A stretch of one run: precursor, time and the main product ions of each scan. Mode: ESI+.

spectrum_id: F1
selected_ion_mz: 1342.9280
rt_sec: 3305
data:
  495.2656: 100
  439.2029: 31
  551.3284: 30
  496.2687: 28
  552.3315: 10
  440.2061: 8
  383.1404: 6
  607.3911: 4
  497.2716: 3

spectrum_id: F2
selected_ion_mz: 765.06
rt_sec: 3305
data:
  184.0734: 100
  495.2657: 27
  551.3287: 12
  496.2693: 10
  439.2022: 7
  175.1330: 6
  552.3326: 5
  647.4232: 5
  664.3185: 5
  185.0769: 4
  607.3918: 4
  719.3928: 4
  763.3836: 3
  690.4155: 3

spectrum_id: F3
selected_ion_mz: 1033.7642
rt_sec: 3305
data:
  495.2656: 100
  439.2030: 55
  496.2689: 35
  440.2062: 16
  383.1405: 16
  551.3284: 11
  647.4220: 8
  129.0548: 7
  552.3312: 5
  497.2718: 5
  648.4247: 5
  111.0445: 4
  384.1439: 4
  101.0601: 3

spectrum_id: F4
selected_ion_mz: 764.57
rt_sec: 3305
data:
  184.0734: 100
  495.2656: 28
  551.3285: 14
  496.2695: 10
  439.2025: 9
  718.3924: 6
  552.3319: 6
  647.4238: 5
  185.0768: 5
  607.3889: 4
  719.3948: 4
  175.1331: 4
  664.3186: 4
  762.3770: 4

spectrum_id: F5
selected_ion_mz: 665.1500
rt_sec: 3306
data:
  495.2654: 100
  496.2686: 43
  439.2027: 42
  440.2059: 16
  551.3281: 15
  383.1403: 12
  497.2720: 10
  552.3315: 8
  327.0774: 6
  441.2081: 3
  384.1434: 3
  553.3346: 2

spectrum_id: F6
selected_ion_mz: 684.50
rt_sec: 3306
data:
  446.3836: 100
  497.2721: 61
  496.2692: 48
  447.3870: 30
  553.3351: 30
  552.3320: 16
  495.2658: 14
  440.2066: 13
  441.2093: 11
  498.2743: 10
  609.3979: 7
  554.3376: 6
  439.2025: 5
  448.3899: 4

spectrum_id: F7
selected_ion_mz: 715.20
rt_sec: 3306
data:
  175.1329: 100
  227.2004: 48
  233.1747: 45
  647.4218: 41
  682.9277: 41
  157.1223: 34
  683.4292: 31
  648.4257: 28
  495.2658: 26
  712.6174: 24
  682.4232: 18
  236.1490: 17
  713.6169: 17
  474.3842: 16

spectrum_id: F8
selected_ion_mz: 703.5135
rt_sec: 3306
data:
  175.1329: 100
  184.0734: 86
  495.2658: 55
  233.1746: 44
  157.1224: 39
  563.5031: 29
  551.3292: 25
  227.2005: 23
  297.2572: 19
  312.3261: 17
  439.2021: 16
  685.4353: 15
  149.0235: 14
  679.4608: 13

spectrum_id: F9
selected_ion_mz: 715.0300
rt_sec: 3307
data:
  175.1330: 100
  682.9280: 49
  647.4224: 45
  233.1746: 45
  227.2005: 45
  157.1224: 39
  648.4268: 35
  682.4256: 35
  712.6176: 30
  683.4310: 26
  495.2652: 25
  474.3787: 24
  236.1494: 19
  473.4034: 17

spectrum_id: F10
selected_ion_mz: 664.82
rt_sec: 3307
data:
  495.2657: 100
  439.2030: 43
  496.2689: 39
  551.3288: 16
  440.2063: 14
  383.1402: 11
  497.2721: 9
  552.3317: 8
  327.0779: 5
  384.1440: 3
  441.2107: 2

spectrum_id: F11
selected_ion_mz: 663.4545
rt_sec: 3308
data:
  439.2029: 100
  495.2654: 90
  383.1401: 47
  496.2689: 33
  440.2065: 30
  327.0781: 15
  57.0707: 13
  384.1437: 11
  497.2736: 5
  92.0375: 4
  441.2100: 4
  59.0499: 3

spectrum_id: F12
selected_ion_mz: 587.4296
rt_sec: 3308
data:
  175.1330: 100
  157.1223: 46
  233.1748: 32
  427.2886: 27
  227.2003: 20
  228.2037: 16
  495.2647: 13
  413.2680: 11
  159.1378: 11
  563.3752: 10
  447.2913: 9
  505.3341: 9
  389.2504: 9
  176.1365: 8

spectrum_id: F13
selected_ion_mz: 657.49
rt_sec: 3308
data:
  227.2002: 100
  175.1328: 81
  309.2782: 68
  233.1747: 33
  157.1221: 30
  310.2814: 21
  228.2029: 12
  367.2688: 9
  447.2915: 8
  495.2642: 8
  621.4167: 8
  505.3343: 7
  159.1379: 7
  176.1358: 4

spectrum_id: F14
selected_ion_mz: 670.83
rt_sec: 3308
data:
  446.3837: 100
  175.1329: 41
  227.2004: 36
  447.3872: 28
  233.1746: 21
  157.1223: 16
  149.0232: 8
  223.0636: 6
  359.0280: 6
  495.2654: 5
  225.0425: 5
  361.0264: 5
  299.0615: 5
  291.2151: 5

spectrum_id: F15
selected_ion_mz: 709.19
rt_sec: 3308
data:
  472.3994: 100
  495.2654: 23
  473.4028: 17
  184.0733: 12
  551.3282: 11
  175.1329: 10
  496.2685: 10
  552.3319: 6
  227.2004: 6
  233.1747: 5
  439.2027: 5
  157.1223: 4
  460.3629: 3
  486.3783: 3

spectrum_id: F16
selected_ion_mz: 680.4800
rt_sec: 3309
data:
  495.2655: 100
  439.2028: 59
  496.2687: 35
  383.1400: 17
  440.2064: 17
  551.3273: 10
  497.2724: 5
  57.0708: 5
  552.3314: 4
  384.1442: 3
  59.0500: 3

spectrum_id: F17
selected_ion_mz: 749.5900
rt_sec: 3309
data:
  184.0733: 100
  495.2654: 17
  690.4147: 10
  185.0767: 10
  690.9160: 9
  689.9145: 7
  551.3283: 7
  647.4213: 7
  439.2031: 5
  691.4180: 4
  496.2690: 4
  648.4277: 3
  175.1328: 2
  607.3906: 2

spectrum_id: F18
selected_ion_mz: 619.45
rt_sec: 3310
data:
  175.1329: 100
  157.1225: 50
  233.1745: 41
  227.2001: 15
  327.0790: 12
  495.2646: 11
  509.2837: 11
  383.1413: 11
  159.1379: 10
  149.0235: 9
  291.2162: 8
  439.2032: 7
  133.0861: 7
  176.1362: 7

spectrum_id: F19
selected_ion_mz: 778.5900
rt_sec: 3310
data:
  184.0733: 100
  495.2654: 33
  551.3275: 13
  439.2037: 12
  496.2695: 11
  607.3882: 6
  327.0777: 6
  663.4529: 6
  552.3329: 5
  383.1418: 5
  685.4290: 3
  175.1327: 3
  233.1736: 3
  440.2064: 3

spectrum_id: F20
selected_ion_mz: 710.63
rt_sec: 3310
data:
  472.3994: 100
  710.6285: 44
  473.4025: 32
  647.4217: 12
  682.4265: 10
  495.2653: 10
  682.9284: 9
  175.1328: 6
  551.3279: 5
  496.2688: 4
  474.3951: 4
  648.4271: 4
  236.1490: 4
  460.3615: 3

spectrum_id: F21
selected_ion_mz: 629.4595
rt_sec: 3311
data:
  175.1329: 100
  227.2003: 95
  233.1744: 47
  495.2651: 21
  228.2029: 16
  611.4442: 13
  499.3236: 13
  527.3870: 10
  392.3058: 9
  612.4492: 9
  551.3259: 9
  327.0772: 9
  234.1777: 9
  439.2023: 9

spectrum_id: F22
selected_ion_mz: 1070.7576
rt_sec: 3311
data:
  495.2652: 100
  439.2026: 35
  496.2684: 33
  551.3279: 24
  440.2061: 10
  552.3311: 10
  383.1399: 6
  497.2719: 4
  607.3906: 3
  149.0233: 2

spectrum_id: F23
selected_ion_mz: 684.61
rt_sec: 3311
data:
  497.2717: 100
  446.3834: 75
  496.2689: 69
  553.3347: 48
  684.6126: 32
  447.3867: 21
  552.3318: 21
  441.2089: 19
  498.2742: 18
  440.2063: 17
  495.2653: 12
  609.3982: 11
  554.3382: 11
  439.2017: 6

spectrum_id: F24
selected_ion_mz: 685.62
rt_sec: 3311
data:
  446.3835: 100
  447.3867: 31
  498.2751: 13
  497.2724: 12
  554.3380: 6
  448.3911: 5
  496.2698: 4
  553.3341: 4
  175.1327: 3
  442.2124: 2
  610.4001: 2
  441.2092: 2

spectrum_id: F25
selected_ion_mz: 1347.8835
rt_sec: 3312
data:
  685.4349: 100
  686.4380: 53
  446.3835: 46
  496.2688: 36
  497.2718: 26
  495.2655: 21
  447.3868: 15
  440.2063: 12
  687.4413: 12
  498.2744: 10
  684.6134: 10
  552.3318: 9
  439.2031: 9
  553.3350: 8

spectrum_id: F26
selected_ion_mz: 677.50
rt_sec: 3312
data:
  175.1328: 100
  511.2606: 86
  495.2658: 53
  233.1746: 42
  157.1223: 40
  455.1983: 37
  567.3232: 33
  191.1429: 26
  551.3281: 22
  259.2416: 16
  439.2023: 15
  173.1323: 11
  184.0735: 11
  357.2427: 11

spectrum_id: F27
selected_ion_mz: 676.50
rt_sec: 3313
data:
  175.1329: 100
  233.1746: 52
  157.1223: 38
  191.1431: 27
  259.2421: 16
  495.2682: 13
  173.1327: 12
  291.2152: 11
  149.0235: 11
  184.0732: 9
  159.1378: 9
  505.3324: 9
  176.1361: 9
  537.4859: 8

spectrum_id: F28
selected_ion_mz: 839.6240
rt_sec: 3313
data:
  495.2656: 100
  117.0913: 78
  227.2004: 76
  255.2316: 76
  283.2628: 73
  175.1328: 50
  311.2942: 38
  284.2663: 37
  439.2029: 36
  551.3282: 36
  256.2350: 32
  496.2686: 31
  157.1223: 25
  763.3757: 25

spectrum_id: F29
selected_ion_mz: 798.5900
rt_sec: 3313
data:
  167.0339: 100
  495.2658: 88
  551.3289: 41
  496.2694: 35
  439.2035: 26
  175.1332: 16
  552.3304: 15
  184.0736: 12
  227.2001: 12
  607.3890: 11
  191.1430: 11
  440.2069: 11
  327.0781: 10
  233.1749: 9

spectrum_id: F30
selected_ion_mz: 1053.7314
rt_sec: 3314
data:
  149.0233: 100
  495.2655: 31
  439.2029: 18
  496.2687: 12
  150.0266: 8
  167.0339: 7
  383.1403: 5
  440.2062: 5
  551.3279: 3

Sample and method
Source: Theonella swinhoei
Mass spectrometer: Q Exactive
Run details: strain: yellow chemotype; material: whole sponge
Title: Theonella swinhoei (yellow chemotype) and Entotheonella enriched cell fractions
